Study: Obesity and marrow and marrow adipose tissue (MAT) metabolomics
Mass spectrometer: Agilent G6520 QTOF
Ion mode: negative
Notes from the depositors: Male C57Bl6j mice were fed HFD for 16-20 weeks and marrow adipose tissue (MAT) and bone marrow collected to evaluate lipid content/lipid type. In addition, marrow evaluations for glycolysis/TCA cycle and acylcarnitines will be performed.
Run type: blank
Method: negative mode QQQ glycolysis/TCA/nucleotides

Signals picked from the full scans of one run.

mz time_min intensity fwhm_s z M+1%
444.240 31.85 7.6e2 7 - -
472.251 31.85 7.1e2 38 - -
253.020 31.85 6.1e2 25 - -
270.899 31.86 7.1e2 17 - -
388.137 31.86 6.5e2 8 - -
199.807 31.86 5.6e2 16 - -
180.993 31.90 6.7e2 15 - -
293.891 31.91 8.1e2 82 - -
241.221 31.91 6.7e2 11 - -
433.298 31.91 6.3e2 45 - -
208.072 31.93 9.0e2 39 - -
276.934 31.93 7.9e2 16 - -
177.040 31.95 6.6e2 7 - -
335.907 31.95 6.5e2 9 - -
309.105 31.95 5.8e2 16 - -
285.099 31.96 6.9e2 13 - -
474.258 31.96 5.8e2 8 - -
337.901 31.98 9.3e2 76 - -
444.245 31.98 7.8e2 31 - -
501.268 32.00 1.0e3 39 - -
259.924 32.00 8.1e2 77 - -
230.987 32.01 8.2e2 71 - -
513.295 32.01 6.6e2 29 - -
130.993 32.03 8.6e2 12 - -
198.956 32.03 8.1e2 25 - -
289.911 32.05 1.2e3 76 - -
621.325 32.05 9.5e2 60 - -
530.311 32.05 6.2e2 33 - -
330.977 32.08 1.0e3 64 - -
209.064 32.08 5.8e2 13 - -
272.885 32.10 1.2e3 138 - -
265.151 32.10 6.7e2 36 - -
586.340 32.10 5.6e2 12 - -
253.020 32.11 6.8e2 10 - -
527.280 32.11 6.0e2 45 - -
212.930 32.13 6.7e2 11 - -
503.280 32.16 9.8e2 7 - -
529.295 32.16 7.6e2 30 - -
209.067 32.16 7.5e2 13 - -
421.226 32.18 9.6e2 13 - -
313.911 32.18 7.5e2 21 - -
501.271 32.18 7.1e2 8 - -
253.219 32.18 6.1e2 23 - -
285.104 32.23 5.5e2 12 - -
208.072 32.25 9.6e2 70 - -
269.251 32.25 6.4e2 6 - -
531.296 32.25 6.0e2 45 - -
472.246 32.25 5.9e2 10 - -
311.169 32.26 1.1e3 32 - -
316.065 32.26 7.2e2 44 - -
430.976 32.26 6.1e2 47 - -
180.992 32.28 9.7e2 38 - -
517.278 32.28 7.9e2 73 - -
265.146 32.28 6.3e2 6 - -
505.279 32.28 5.5e2 13 - -
339.036 32.30 1.3e3 56 - -
367.888 32.30 5.7e2 33 - -
119.025 32.31 8.3e2 14 - -
325.183 32.31 8.0e2 37 - -
346.877 32.31 6.2e2 17 - -
415.182 32.31 6.0e2 10 - -
472.251 32.33 6.8e2 13 - -
515.288 32.35 9.1e2 16 - -
297.031 32.35 5.8e2 21 - -
380.978 32.36 9.9e2 45 - -
241.218 32.36 7.9e2 57 - -
421.229 32.38 1.1e3 16 - -
294.890 32.38 7.1e2 11 - -
276.051 32.38 7.1e2 65 - -
356.996 32.40 7.8e2 88 - -
265.151 32.40 5.6e2 19 - -
136.936 32.41 7.8e2 15 - -
270.905 32.41 6.5e2 13 - -
346.880 32.41 6.2e2 21 - -
177.043 32.41 5.9e2 37 - -
311.170 32.43 9.4e2 72 - -
338.900 32.43 6.9e2 43 - -
517.276 32.43 5.6e2 9 - -
199.805 32.44 7.3e2 39 - -
515.280 32.44 6.3e2 4 - -
288.073 32.44 5.4e2 10 - -
171.137 32.48 9.4e2 8 - -
365.892 32.48 8.3e2 48 - -
119.022 32.49 9.4e2 10 - -
212.931 32.49 8.1e2 60 - -
388.134 32.49 6.6e2 130 - -
294.888 32.51 6.0e2 7 - -
470.257 32.54 1.0e3 118 - -
311.911 32.56 8.8e2 7 - -
116.072 32.58 7.7e2 5 - -
421.227 32.59 1.1e3 66 - -
227.202 32.59 9.7e2 138 - -
249.116 32.61 9.6e2 7 - -
515.284 32.61 9.5e2 27 - -
529.292 32.61 8.6e2 24 - -
290.908 32.63 1.2e3 83 - -
263.060 32.63 5.8e2 10 - -
253.218 32.64 6.4e2 19 - -
329.095 32.66 9.2e2 132 - -
198.957 32.66 7.0e2 15 - -
276.933 32.66 6.5e2 25 - -
325.186 32.68 8.2e2 30 - -
434.974 32.68 6.0e2 32 - -
517.278 32.68 5.7e2 22 - -
444.241 32.69 8.6e2 22 - -
313.910 32.69 6.9e2 65 - -
275.108 32.69 6.0e2 37 - -
270.900 32.73 8.4e2 8 - -
253.019 32.73 6.3e2 14 - -
164.837 32.74 5.5e2 48 - -
281.249 32.78 1.0e3 5 - -
119.028 32.79 7.7e2 15 - -
130.995 32.79 6.9e2 7 - -
341.035 32.79 5.8e2 22 - -
193.054 32.81 7.9e2 38 - -
263.056 32.81 6.7e2 36 - -
330.976 32.83 8.8e2 42 - -
502.255 32.83 6.6e2 9 - -
489.279 32.84 1.2e3 56 1 42
501.266 32.86 1.0e3 40 - -
335.903 32.88 7.8e2 21 - -
235.921 32.89 6.1e2 15 - -
346.882 32.89 5.5e2 15 - -
180.993 32.91 7.3e2 10 - -
332.917 32.91 7.0e2 35 - -
249.114 32.93 9.9e2 9 - -
285.102 32.93 6.9e2 63 - -
402.999 32.94 5.5e2 39 - -
281.249 32.96 9.0e2 11 - -
325.185 32.99 9.3e2 27 - -
444.244 32.99 7.2e2 9 - -
463.269 32.99 6.2e2 49 - -
586.346 32.99 5.9e2 59 - -
513.288 32.99 5.8e2 8 - -
253.023 33.03 5.5e2 7 - -
209.067 33.04 7.2e2 39 - -
486.252 33.04 6.6e2 26 - -
444.238 33.06 6.5e2 10 - -
280.984 33.06 5.9e2 63 - -
119.024 33.07 7.3e2 27 - -
327.014 33.09 9.9e2 11 - -
288.069 33.09 5.5e2 21 - -
347.089 33.11 7.1e2 67 - -
193.054 33.11 7.0e2 59 - -
230.986 33.11 6.7e2 18 - -
289.910 33.12 1.1e3 57 - -
270.904 33.12 7.2e2 17 - -
346.877 33.14 6.1e2 16 - -
293.892 33.19 6.9e2 42 - -
502.263 33.19 6.4e2 23 - -
180.991 33.21 8.7e2 35 - -
293.180 33.21 5.5e2 11 - -
489.283 33.22 8.5e2 8 - -
199.805 33.22 7.2e2 37 - -
250.979 33.22 5.8e2 22 - -
474.843 33.22 5.7e2 10 - -
365.889 33.24 9.6e2 53 - -
488.272 33.24 6.1e2 7 - -
241.217 33.26 8.9e2 31 - -
119.028 33.26 5.7e2 4 - -
260.918 33.27 5.4e2 7 - -
470.253 33.31 7.1e2 19 - -
503.273 33.32 9.6e2 61 - -
421.230 33.32 8.5e2 8 - -
268.901 33.34 1.0e3 7 - -
502.255 33.34 7.5e2 14 - -
380.977 33.36 7.4e2 54 - -
486.248 33.36 6.5e2 13 - -
253.018 33.36 5.6e2 13 - -
325.186 33.37 6.0e2 8 - -
212.930 33.39 7.5e2 9 - -
529.288 33.41 6.9e2 57 - -
173.960 33.42 8.3e2 7 - -
269.248 33.44 7.0e2 38 - -
276.051 33.44 6.0e2 44 - -
327.017 33.46 1.1e3 35 - -
241.221 33.46 7.8e2 7 - -
119.029 33.46 7.6e2 8 - -
265.148 33.46 7.3e2 76 - -
285.100 33.47 6.3e2 9 - -
314.908 33.49 1.1e3 30 - -
249.115 33.51 8.9e2 5 - -
372.135 33.51 6.5e2 7 - -
250.981 33.51 5.6e2 7 - -
335.907 33.51 5.5e2 6 - -
472.250 33.52 6.4e2 9 - -
211.932 33.54 7.3e2 97 - -
501.262 33.56 6.9e2 15 - -
263.057 33.57 6.0e2 17 - -
513.292 33.57 5.8e2 37 - -
177.042 33.57 5.5e2 7 - -
171.138 33.61 7.5e2 52 - -
177.037 33.61 6.5e2 10 - -
458.226 33.61 5.5e2 9 - -
288.069 33.61 5.5e2 31 - -
230.987 33.62 7.8e2 20 - -
119.030 33.66 9.2e2 15 - -
515.283 33.67 7.5e2 36 - -
212.931 33.70 5.9e2 10 - -
442.866 33.70 5.5e2 35 - -
269.246 33.72 6.5e2 20 - -
270.899 33.74 6.6e2 17 - -
488.274 33.74 6.6e2 26 - -
290.906 33.75 7.8e2 31 - -
227.201 33.75 7.7e2 16 - -
335.905 33.75 6.0e2 29 - -
259.923 33.75 5.9e2 14 - -
193.055 33.80 6.0e2 26 - -
586.351 33.80 5.7e2 21 - -
529.295 33.82 5.8e2 18 - -
330.921 33.85 1.2e3 26 - -
119.026 33.85 7.2e2 9 - -
275.106 33.85 6.4e2 12 - -
180.989 33.87 6.3e2 26 - -
199.805 33.89 5.8e2 6 - -
212.930 33.89 5.5e2 10 - -
501.268 33.90 8.6e2 15 - -
250.982 33.92 6.0e2 8 - -
372.140 33.92 5.6e2 31 - -
325.186 33.94 7.2e2 36 - -
502.262 33.94 5.5e2 19 - -
241.217 33.95 7.2e2 31 - -
444.241 33.95 5.5e2 17 - -
257.929 33.99 8.1e2 16 - -
486.254 33.99 6.0e2 29 - -
269.248 34.00 6.4e2 32 - -
345.088 34.04 9.5e2 8 - -
311.907 34.05 8.8e2 23 - -
177.039 34.05 5.7e2 10 - -
489.278 34.07 9.4e2 67 - -
293.178 34.07 5.6e2 41 - -
345.092 34.10 1.0e3 45 - -
339.035 34.10 1.0e3 57 - -
259.924 34.10 5.7e2 12 - -
529.285 34.12 6.7e2 30 - -
119.028 34.14 8.2e2 7 - -
331.101 34.15 6.2e2 6 - -
230.985 34.15 6.1e2 10 - -
372.133 34.17 5.6e2 10 - -
193.052 34.17 5.5e2 7 - -
250.038 34.22 7.1e2 13 - -
325.182 34.22 6.7e2 6 - -
337.899 34.22 6.4e2 58 - -
270.901 34.24 6.9e2 19 - -
586.346 34.24 6.9e2 24 - -
257.932 34.25 7.0e2 11 - -
209.064 34.25 5.4e2 11 - -
341.032 34.27 5.8e2 45 - -
212.930 34.30 6.5e2 39 - -
331.098 34.32 6.2e2 30 - -
513.290 34.32 6.1e2 9 - -
622.327 34.32 5.6e2 25 - -
177.041 34.35 9.6e2 17 - -
290.909 34.35 7.0e2 41 - -
335.901 34.35 6.3e2 22 - -
285.104 34.37 7.0e2 22 - -
275.109 34.37 5.7e2 27 - -
171.138 34.38 9.8e2 19 - -
330.922 34.38 8.6e2 10 - -
270.904 34.38 6.4e2 9 - -
259.922 34.38 6.0e2 31 - -
314.907 34.42 7.8e2 35 - -
501.265 34.43 7.2e2 38 - -
157.124 34.43 5.7e2 18 - -
270.898 34.48 7.3e2 9 - -
486.252 34.48 6.1e2 22 - -
250.047 34.48 6.0e2 10 - -
199.807 34.50 6.1e2 8 - -
253.218 34.52 6.5e2 119 - -
241.217 34.53 7.1e2 25 - -
289.909 34.55 8.4e2 27 - -
503.279 34.55 7.0e2 32 - -
313.908 34.57 6.0e2 19 - -
194.908 34.58 1.0e3 18 - -
211.930 34.58 5.9e2 5 - -
461.270 34.60 1.1e3 37 - -
330.975 34.60 7.1e2 33 - -
193.055 34.62 7.8e2 27 - -
586.345 34.62 7.1e2 9 - -
330.918 34.63 1.2e3 13 - -
311.170 34.67 8.8e2 89 - -
311.168 34.68 7.4e2 14 - -
488.278 34.68 6.4e2 24 - -
180.991 34.70 5.6e2 47 - -
119.029 34.72 7.5e2 13 - -
193.056 34.72 7.0e2 17 - -
314.910 34.72 6.8e2 12 - -
335.906 34.72 5.9e2 21 - -
272.886 34.75 1.0e3 40 - -
501.263 34.75 6.4e2 18 - -
249.114 34.78 9.3e2 14 - -
269.248 34.78 6.2e2 16 - -
515.282 34.82 6.3e2 36 - -
272.884 34.85 9.2e2 5 - -
316.061 34.85 6.2e2 11 - -
119.030 34.90 6.2e2 6 - -
